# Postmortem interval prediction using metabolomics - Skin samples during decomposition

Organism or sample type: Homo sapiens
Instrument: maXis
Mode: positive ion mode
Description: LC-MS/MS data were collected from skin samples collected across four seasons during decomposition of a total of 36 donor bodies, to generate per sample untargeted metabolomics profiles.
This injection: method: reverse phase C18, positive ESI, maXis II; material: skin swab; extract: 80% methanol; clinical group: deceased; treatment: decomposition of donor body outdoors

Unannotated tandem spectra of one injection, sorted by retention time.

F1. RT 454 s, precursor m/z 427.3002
peak_mz, Intensity
427.298, 999
145.103, 186
411.351, 184
425.324, 150
408.364, 148
393.311, 141
393.340, 139
167.155, 136
359.285, 136
409.312, 136
139.152, 134
235.230, 132
425.376, 130
175.114, 129
279.217, 129
257.180, 127
187.096, 122
231.125, 122
425.260, 122
412.372, 114
161.118, 113
297.111, 111
329.236, 111
175.144, 107
185.127, 107
295.237, 104
410.393, 102
263.196, 100

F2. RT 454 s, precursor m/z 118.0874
peak_mz, Intensity
118.086, 999
118.124, 168
118.062, 132
117.959, 86
118.029, 39

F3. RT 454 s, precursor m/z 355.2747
peak_mz, Intensity
331.298, 999
353.309, 486
222.060, 338
101.063, 316
169.197, 260
159.121, 256
338.342, 256
199.155, 241
353.252, 241
181.156, 226
117.068, 212
127.117, 208
95.080, 200
257.222, 197
119.055, 193
189.041, 193
197.118, 193
91.064, 174
332.281, 171
340.330, 160
319.282, 156
353.279, 156
339.270, 152
269.182, 149
338.286, 141
261.249, 137
256.219, 130
313.275, 130

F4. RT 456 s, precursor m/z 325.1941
peak_mz, Intensity
325.198, 999
150.940, 64
215.005, 51
91.056, 47
137.070, 47
307.231, 45
307.195, 40
209.178, 39
307.261, 35
115.909, 29

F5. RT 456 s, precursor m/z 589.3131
peak_mz, Intensity
587.412, 999
117.090, 351
587.281, 188
587.364, 180
589.306, 144
175.132, 140
233.173, 122
275.198, 90
429.376, 86
309.203, 81
209.058, 75
365.194, 74
265.123, 72
289.106, 70
99.080, 68
167.106, 66
165.097, 64
534.092, 58
108.093, 57
228.100, 55
345.262, 54
279.245, 53
569.394, 53
223.045, 52
361.144, 52
377.241, 52
159.145, 51
320.245, 51

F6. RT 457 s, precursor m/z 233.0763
peak_mz, Intensity
233.078, 999
179.012, 76

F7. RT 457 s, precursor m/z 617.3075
peak_mz, Intensity
617.302, 999
315.091, 120
259.033, 80
269.131, 79
389.167, 53
389.156, 52
331.087, 42
275.028, 36
315.043, 34
179.064, 28
615.417, 28
614.451, 25
351.140, 24
333.101, 24
543.226, 22
390.186, 19
233.071, 18
337.103, 18
231.043, 18
488.177, 17
207.064, 17
487.192, 17
365.139, 17
167.036, 16
487.158, 15
431.090, 15
195.120, 15
515.180, 14

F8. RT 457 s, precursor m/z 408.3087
peak_mz, Intensity
250.173, 999
178.122, 559
251.182, 498
221.156, 304
325.278, 304
105.022, 292
223.106, 292
236.168, 275
111.067, 263
239.150, 255
373.328, 247
163.141, 243
392.337, 226
109.084, 222
187.148, 222
281.190, 222
177.148, 218
236.115, 214
298.225, 206
371.227, 206
150.087, 201
173.133, 201
389.311, 197
284.182, 189
206.137, 185
221.179, 185
250.120, 185
252.140, 177

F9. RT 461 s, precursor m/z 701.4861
peak_mz, Intensity
701.483, 999
163.151, 178
230.187, 174
489.334, 174
173.127, 163
244.201, 159
698.486, 147
98.979, 143
267.158, 143
365.140, 139
239.130, 135
228.171, 134
228.198, 124
440.116, 120
233.079, 116
176.115, 114
191.119, 114
283.199, 114
211.174, 112
357.079, 112
513.461, 110
308.259, 106
338.127, 106
127.141, 105
179.134, 103
250.123, 101
161.128, 99
181.165, 99

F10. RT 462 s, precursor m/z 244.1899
peak_mz, Intensity
181.160, 999
163.149, 923
95.081, 567
182.164, 485
198.181, 473
111.086, 394
227.167, 376
98.106, 330
192.151, 304
226.183, 300
226.168, 285
147.115, 270
121.086, 259
122.092, 252
107.075, 248
131.089, 210
209.182, 203
199.154, 199
210.141, 199
101.058, 188
191.136, 188
216.106, 188
97.096, 184
183.166, 176
114.086, 169
163.118, 169
173.125, 165
209.151, 154

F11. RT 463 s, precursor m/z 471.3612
peak_mz, Intensity
471.356, 999
469.363, 256
261.114, 234
425.319, 199
163.089, 197
328.149, 162
227.096, 149
221.120, 134
208.158, 131
281.151, 131
424.322, 129
455.294, 123
161.047, 118
241.166, 118
423.326, 116
455.389, 116
423.297, 114
453.313, 114
427.361, 110
221.155, 103
193.963, 99
454.384, 96
357.235, 94
167.062, 92
229.131, 92
132.090, 90
451.331, 88
200.099, 85

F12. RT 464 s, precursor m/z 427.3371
peak_mz, Intensity
427.337, 999
425.332, 284
425.362, 227
411.369, 181
193.141, 179
425.221, 175
118.102, 144
325.132, 140
169.151, 134
407.348, 130
191.082, 124
327.203, 124
367.310, 122
96.086, 118
248.248, 116
325.278, 116
407.315, 110
279.239, 108
97.067, 106
171.115, 106
203.171, 104
291.241, 104
227.167, 102
408.308, 102
193.167, 100
149.145, 97
385.271, 97
411.421, 97

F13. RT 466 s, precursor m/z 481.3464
peak_mz, Intensity
481.346, 999
479.343, 83
107.081, 42
178.170, 42
239.123, 40
440.321, 34
125.099, 32
190.982, 32
144.072, 31
162.968, 30
310.251, 30
467.343, 29
169.089, 28
111.115, 27
219.208, 27
191.185, 26
449.299, 25
166.168, 25
309.318, 25
310.309, 25
222.118, 24
262.141, 24
439.319, 24
145.090, 23
306.203, 23
189.106, 21
427.372, 21
397.362, 19

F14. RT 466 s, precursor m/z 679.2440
peak_mz, Intensity
365.134, 999
337.100, 550
366.139, 283
338.103, 140
677.469, 89
677.434, 86
243.108, 64
473.198, 60
187.043, 56
309.295, 53
121.102, 50
249.144, 50
563.383, 47
152.078, 46
309.191, 46
393.255, 46
175.102, 46
282.111, 46
338.047, 46
337.039, 45
677.374, 45
369.209, 42
213.053, 41
259.043, 40
303.217, 40

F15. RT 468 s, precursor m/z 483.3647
peak_mz, Intensity
483.363, 999
481.345, 209
125.092, 162
239.234, 130
95.087, 94
97.104, 81
189.121, 79
87.051, 60
126.108, 48
445.369, 47
228.103, 44
465.374, 42
203.183, 40
240.241, 40
245.158, 40
190.114, 38
277.082, 37
443.309, 36
93.062, 35
193.163, 35
301.294, 35
109.100, 33
295.226, 33
464.369, 33
197.151, 32
207.214, 31
227.118, 30
312.275, 30

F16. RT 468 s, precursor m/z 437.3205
peak_mz, Intensity
437.321, 999
311.281, 302
324.285, 156
324.241, 97
174.123, 91
312.272, 82
215.187, 78
435.329, 77
216.003, 74
435.281, 74
175.103, 73
273.184, 73
297.178, 72
329.247, 70
123.121, 69
281.255, 69
195.096, 65
201.161, 65
341.212, 63
127.112, 62
420.338, 62
171.123, 60
435.411, 59
419.329, 58
256.193, 57
281.226, 57
317.112, 57
435.199, 57

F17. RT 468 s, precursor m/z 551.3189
peak_mz, Intensity
551.325, 999
260.260, 119
153.089, 114
477.255, 108
458.184, 98
536.996, 98
451.269, 95
335.192, 91
117.089, 89
98.985, 88
133.086, 80
321.058, 80
549.326, 78
395.207, 75
309.285, 70
419.231, 70
495.272, 70
151.106, 69
267.154, 69
514.815, 69
375.157, 66
517.410, 66
157.089, 63
259.043, 63
349.204, 63
449.277, 63
517.291, 63
549.468, 57

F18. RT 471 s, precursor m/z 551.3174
peak_mz, Intensity
551.325, 999
549.298, 143
549.249, 104
535.313, 97
548.345, 91
549.350, 91
495.279, 85
97.104, 79
477.241, 78
338.077, 69
237.219, 65
501.346, 65
449.243, 64
169.069, 63
247.202, 63
531.314, 60
323.215, 59
477.205, 59
338.222, 57
147.056, 56
310.276, 56
548.444, 56
172.106, 55
337.095, 52
173.082, 51
247.242, 51
478.201, 51
354.321, 50

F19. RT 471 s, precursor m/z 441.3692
peak_mz, Intensity
439.339, 999
423.372, 855
407.333, 553
397.239, 517
423.320, 517
205.197, 496
111.112, 460
313.243, 453
239.162, 438
215.178, 424
269.225, 424
273.259, 424
268.177, 395
203.176, 381
163.136, 374
219.092, 374
189.156, 359
406.357, 359
149.061, 352
217.154, 338
235.142, 338
425.317, 338
127.092, 323
157.098, 316
159.117, 309
207.101, 309
285.188, 302
405.362, 302

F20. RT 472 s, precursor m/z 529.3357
peak_mz, Intensity
325.122, 999
251.055, 817
269.060, 454
381.188, 446
353.197, 270
455.242, 246
241.084, 195
227.129, 168
227.095, 162
109.105, 156
171.021, 154
195.067, 143
451.326, 143
485.357, 139
526.355, 137
509.414, 133
253.139, 127
178.116, 125
228.107, 121
326.102, 117
425.288, 117
195.036, 111
325.210, 108
409.355, 106
245.129, 104
112.005, 100
491.388, 100
527.364, 100

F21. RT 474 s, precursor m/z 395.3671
peak_mz, Intensity
395.362, 999
165.169, 301
137.132, 218
393.297, 194
256.197, 175
119.084, 173
261.272, 158
226.156, 155
106.075, 153
281.177, 153
213.149, 151
112.126, 146
266.233, 142
201.137, 140
280.193, 137
159.086, 135
376.294, 135
109.100, 133
213.164, 133
377.297, 133
201.166, 130
299.257, 128
242.185, 122
245.191, 122
255.210, 117
349.266, 117
161.135, 110
197.125, 103

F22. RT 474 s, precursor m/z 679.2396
peak_mz, Intensity
365.136, 999
337.108, 310
366.138, 272
338.107, 197
337.044, 152
677.392, 115
365.063, 107
291.204, 83
422.309, 71
269.170, 68
211.141, 57
177.094, 56
359.230, 56
339.179, 55
433.272, 53
623.387, 53
366.241, 51
341.108, 50
366.067, 50
202.102, 49
243.099, 49
337.285, 49
337.966, 49
217.082, 48
305.224, 46
676.463, 45
445.296, 44
193.117, 43

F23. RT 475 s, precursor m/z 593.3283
peak_mz, Intensity
593.333, 999
591.409, 191
591.309, 185
591.443, 143
219.208, 131
557.424, 128
590.427, 117
591.161, 114
575.439, 112
96.080, 110
385.331, 110
346.136, 109
294.221, 105
121.046, 102
193.152, 99
101.061, 97
312.220, 97
177.113, 96
537.278, 92
577.433, 91
577.477, 91
233.164, 89
443.222, 89
117.090, 86
153.091, 83
278.189, 81
322.188, 78
421.383, 78

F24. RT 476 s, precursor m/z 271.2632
peak_mz, Intensity
233.230, 999
269.136, 929
177.163, 741
95.082, 637
171.141, 637
251.217, 637
131.109, 620

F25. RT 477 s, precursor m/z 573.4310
peak_mz, Intensity
573.435, 999
328.305, 61
173.133, 51
535.467, 51
553.279, 50
455.359, 49
571.413, 48
365.150, 47
277.215, 45
357.317, 45
337.105, 43
163.073, 42
396.358, 42
159.120, 40
424.214, 40
298.216, 40
443.178, 40
443.248, 39
497.364, 39
517.166, 39
236.993, 38
295.244, 38
333.276, 37
365.124, 37
261.114, 37
375.271, 37
398.263, 37
557.480, 37

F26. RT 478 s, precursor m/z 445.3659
peak_mz, Intensity
445.361, 999
95.089, 211
427.366, 191
443.329, 186
273.174, 185
425.342, 175
427.316, 151
409.344, 134
426.353, 130
287.192, 127
247.262, 112
239.176, 107
411.360, 104
410.339, 100
269.188, 99
213.164, 90
183.085, 89
111.117, 88
345.179, 82
205.174, 81
411.323, 81
227.135, 77
158.117, 72
177.138, 72
215.184, 72
297.231, 72
120.089, 70
289.209, 70

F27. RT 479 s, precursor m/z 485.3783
peak_mz, Intensity
485.377, 999
483.372, 39
183.195, 30
199.036, 30
430.383, 30
483.335, 25
427.404, 24
181.205, 22
193.093, 22
111.048, 21
209.107, 21
465.282, 21
194.092, 20
142.854, 19
213.108, 18
447.294, 18
327.246, 17
239.160, 16
359.295, 16
405.262, 14
457.511, 14
480.375, 14
453.365, 13
483.248, 12
401.862, 10
439.418, 10

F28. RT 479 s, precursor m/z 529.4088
peak_mz, Intensity
529.401, 999
527.350, 522
271.127, 231
99.016, 229
526.384, 223
527.444, 217
151.104, 203
285.203, 198
154.083, 186
167.033, 186
109.100, 164
94.067, 147
190.001, 144
257.230, 144
327.222, 144
526.291, 144
172.100, 138
297.075, 138
271.224, 135
417.300, 135
138.100, 133
228.203, 133
267.141, 130
251.130, 127
527.270, 127
467.348, 121
513.418, 121
383.223, 119

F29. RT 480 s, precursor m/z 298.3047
peak_mz, Intensity
298.306, 999
93.072, 168
105.060, 153
279.208, 150
119.079, 122
261.211, 120
179.149, 107
261.166, 105
279.232, 79

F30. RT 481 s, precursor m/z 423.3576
peak_mz, Intensity
423.358, 999
180.988, 349
243.206, 238
405.331, 221
339.245, 151
421.306, 143
389.278, 135
179.140, 130
203.176, 124
241.197, 114
407.352, 112
147.107, 110
237.054, 110
177.151, 108
208.045, 108
293.101, 108
162.974, 106
121.105, 105
246.200, 105
421.388, 103
207.162, 99
231.153, 99
149.129, 97
133.106, 95
257.222, 95
411.245, 95
172.116, 89
349.307, 89

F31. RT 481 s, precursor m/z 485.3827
peak_mz, Intensity
483.351, 999
311.280, 375
482.374, 375
469.408, 357
171.034, 327
161.091, 303
191.180, 285
326.321, 278
419.207, 266
125.094, 260
411.285, 260
147.127, 254
271.262, 254
175.878, 242
199.114, 236
237.143, 236
465.382, 230
467.306, 230
383.337, 224
447.344, 218
482.210, 212
462.049, 188
482.410, 188
262.176, 157
441.317, 145
198.136, 115

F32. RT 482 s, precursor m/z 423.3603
peak_mz, Intensity
423.360, 999
109.107, 343
180.984, 264
217.188, 254
367.184, 212
177.165, 180
255.038, 178
321.250, 172
245.227, 164
219.197, 151
421.331, 147
229.193, 133
277.087, 129
271.231, 125
173.103, 123
86.106, 119
227.147, 119
239.209, 119
173.123, 117
209.190, 117
255.068, 117
191.164, 115
371.904, 111
161.101, 109
198.986, 109
215.137, 109
349.214, 109
159.119, 107

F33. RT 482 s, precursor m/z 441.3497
peak_mz, Intensity
441.355, 999
423.318, 127
425.335, 115
205.182, 111
439.311, 91
426.326, 87
439.285, 86
220.123, 60
317.233, 56
185.132, 55
383.335, 54
135.086, 51
173.125, 46
178.103, 46
438.249, 46
123.120, 43
423.268, 43
191.170, 40
327.233, 40
151.158, 37
262.196, 37
211.164, 37
217.195, 37
405.287, 37
239.130, 33
351.273, 33
165.013, 32
280.120, 32

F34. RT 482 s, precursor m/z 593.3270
peak_mz, Intensity
593.320, 999
537.226, 103
351.061, 97
482.213, 81
591.451, 74
258.024, 73
590.448, 72
223.109, 70
481.202, 65
199.130, 64
345.212, 64
491.263, 62
591.526, 61
427.338, 59
499.269, 58
370.155, 57
419.295, 56
329.181, 55
369.078, 55
126.029, 54
182.017, 54
335.238, 54
319.147, 53
173.097, 51
521.265, 51
539.271, 51
279.226, 50
391.208, 50

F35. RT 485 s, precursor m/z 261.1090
peak_mz, Intensity
261.107, 999
171.925, 42

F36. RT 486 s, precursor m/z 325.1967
peak_mz, Intensity
325.197, 999
309.238, 351
255.218, 156
187.141, 147
308.170, 141
185.089, 113
323.201, 113
198.136, 108
123.084, 91
323.282, 71

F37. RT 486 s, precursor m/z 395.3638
peak_mz, Intensity
395.367, 999
145.104, 214
393.333, 159
173.127, 132
159.112, 127
255.203, 122
157.102, 96
133.101, 91
295.238, 91
377.330, 88
187.143, 82
147.117, 75
83.088, 72
81.074, 66
262.254, 64
362.170, 62
275.277, 61
111.120, 59
242.194, 59
160.097, 56
105.072, 55
123.120, 54
271.213, 54
364.131, 54
190.166, 53
227.169, 52
93.067, 49
160.116, 49

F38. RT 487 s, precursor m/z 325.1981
peak_mz, Intensity
325.203, 999
209.160, 115
304.716, 84
227.170, 82
97.106, 78
323.141, 73
123.120, 72
98.108, 66
212.132, 66
155.003, 61
267.179, 60
323.294, 27

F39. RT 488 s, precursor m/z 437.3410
peak_mz, Intensity
437.337, 999
420.340, 71
419.324, 61
435.302, 60
257.186, 59
420.386, 41
362.268, 37
227.195, 36
419.359, 36
368.308, 36
215.179, 35
365.285, 34
435.355, 33
251.139, 32
133.102, 32
403.339, 32
326.262, 31
173.128, 29
402.344, 28
192.183, 27
203.134, 27
281.197, 26
419.225, 26
171.105, 25
309.257, 25
327.259, 24
264.183, 24
379.290, 24

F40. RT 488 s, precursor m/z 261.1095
peak_mz, Intensity
261.107, 999
110.301, 83
111.976, 17

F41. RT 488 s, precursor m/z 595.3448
peak_mz, Intensity
595.349, 999
141.094, 223
223.097, 190
169.104, 187
123.062, 184
593.336, 184
539.272, 182
305.048, 171
107.088, 168
181.073, 154
230.110, 146
415.353, 143
185.138, 138
243.149, 138
169.125, 135
189.116, 127
319.178, 127
404.731, 127
483.225, 127
191.068, 121
553.378, 118
131.065, 116
277.207, 110
295.196, 110
209.126, 105
417.225, 105
157.090, 102
401.308, 102

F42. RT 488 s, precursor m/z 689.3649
peak_mz, Intensity
689.360, 999
117.095, 483
497.276, 327
291.207, 319
99.084, 306
273.174, 240
175.124, 236
87.036, 175
479.243, 171
233.172, 167
622.415, 167
389.229, 165
687.497, 160
407.266, 147
244.166, 145
206.121, 143
423.163, 143
423.206, 141
186.124, 139
157.119, 132
429.250, 132
687.448, 132
365.139, 124
505.326, 124
675.478, 124
255.153, 119
424.205, 119
621.414, 119

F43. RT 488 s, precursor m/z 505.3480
peak_mz, Intensity
505.354, 999
467.358, 226
463.336, 168
482.345, 128
465.443, 119
149.126, 117
482.305, 114
503.339, 114
481.351, 112
483.384, 111
464.347, 98
197.161, 95
268.197, 95
503.410, 93
503.374, 90
399.133, 87
267.098, 85
249.112, 83
317.285, 83
476.025, 82
151.044, 80
463.264, 75
503.277, 74
195.112, 67
462.255, 63
463.211, 61
486.392, 61
202.099, 59

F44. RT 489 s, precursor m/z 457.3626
peak_mz, Intensity
457.361, 999
439.350, 476
411.360, 392
111.080, 345
455.370, 333
455.341, 329
440.362, 266
170.115, 258
442.363, 258
439.306, 250
243.201, 230
187.128, 226
405.306, 218
165.088, 210
173.135, 210
287.175, 210
221.132, 198
159.012, 194
411.310, 194
249.179, 186
311.261, 182
438.347, 174
215.094, 170
303.224, 170
177.159, 166
188.131, 166
301.215, 166
313.254, 163

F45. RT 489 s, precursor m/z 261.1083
peak_mz, Intensity
261.111, 999
175.125, 41

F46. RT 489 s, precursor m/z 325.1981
peak_mz, Intensity
325.194, 999
215.140, 174
321.146, 165
145.084, 143
125.133, 119
212.165, 109
242.225, 106
84.088, 102
291.934, 80
309.204, 80
137.006, 75
323.168, 63
227.167, 58
240.073, 41
105.074, 39

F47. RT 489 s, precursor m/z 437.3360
peak_mz, Intensity
437.337, 999
100.081, 237
417.346, 229
183.137, 190
229.198, 190
399.326, 185
225.172, 170
297.190, 152
307.253, 142
285.247, 139
397.288, 136
419.333, 129
435.809, 124
167.067, 113
222.129, 113
401.282, 113
421.343, 113
241.193, 111
324.226, 111
435.385, 108
246.150, 103
209.192, 100
397.336, 98
419.400, 95
435.276, 95
291.271, 93
179.068, 90
401.251, 77

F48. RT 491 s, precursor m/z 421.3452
peak_mz, Intensity
421.344, 999
243.196, 140
180.989, 93
189.157, 89
177.170, 72
265.260, 65
174.989, 63
163.146, 59
419.360, 54
293.093, 53
271.218, 52
367.184, 49
283.233, 49
178.164, 48
198.141, 48
297.254, 48
419.385, 47
161.131, 46
255.200, 46
229.068, 44
245.140, 44
312.214, 44
203.180, 41
217.178, 41
189.095, 40
405.368, 40
257.217, 39
403.335, 39

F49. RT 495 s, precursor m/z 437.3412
peak_mz, Intensity
437.340, 999
123.115, 469
285.202, 374
161.072, 341
295.193, 331
179.136, 317
105.070, 312
343.286, 312
239.148, 284
243.149, 256
285.228, 251
231.136, 241
175.147, 232
341.238, 218
163.081, 213
321.253, 208
109.100, 204
383.254, 204
153.088, 199
107.086, 194
324.243, 194
384.279, 189
419.346, 185
421.367, 185
435.284, 180
317.237, 175
291.137, 170
399.806, 166

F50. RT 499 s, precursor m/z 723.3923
peak_mz, Intensity
723.401, 999
621.325, 600
362.131, 350
594.326, 302
205.045, 298
363.142, 286
410.366, 278
463.135, 270
622.332, 250
667.299, 242
389.115, 226
524.363, 222
663.394, 222
607.466, 218
253.049, 214
425.065, 214
523.312, 214
184.072, 210
278.256, 205
721.482, 205
325.012, 201
251.115, 197
372.264, 193
189.019, 189
537.416, 181
700.842, 181
623.291, 177
371.175, 173

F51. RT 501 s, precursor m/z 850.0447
peak_mz, Intensity
807.986, 999
415.336, 395
850.054, 378
847.535, 336
847.602, 327
159.098, 323
189.121, 293
541.349, 289
439.314, 259
537.544, 259
417.375, 251
517.396, 251
675.854, 238
101.092, 234
373.268, 234
341.227, 230
451.950, 230
672.750, 230
249.903, 225
271.262, 225
808.976, 225
299.019, 217
149.131, 204
161.045, 204
466.276, 204
557.976, 204
106.875, 196
685.588, 191
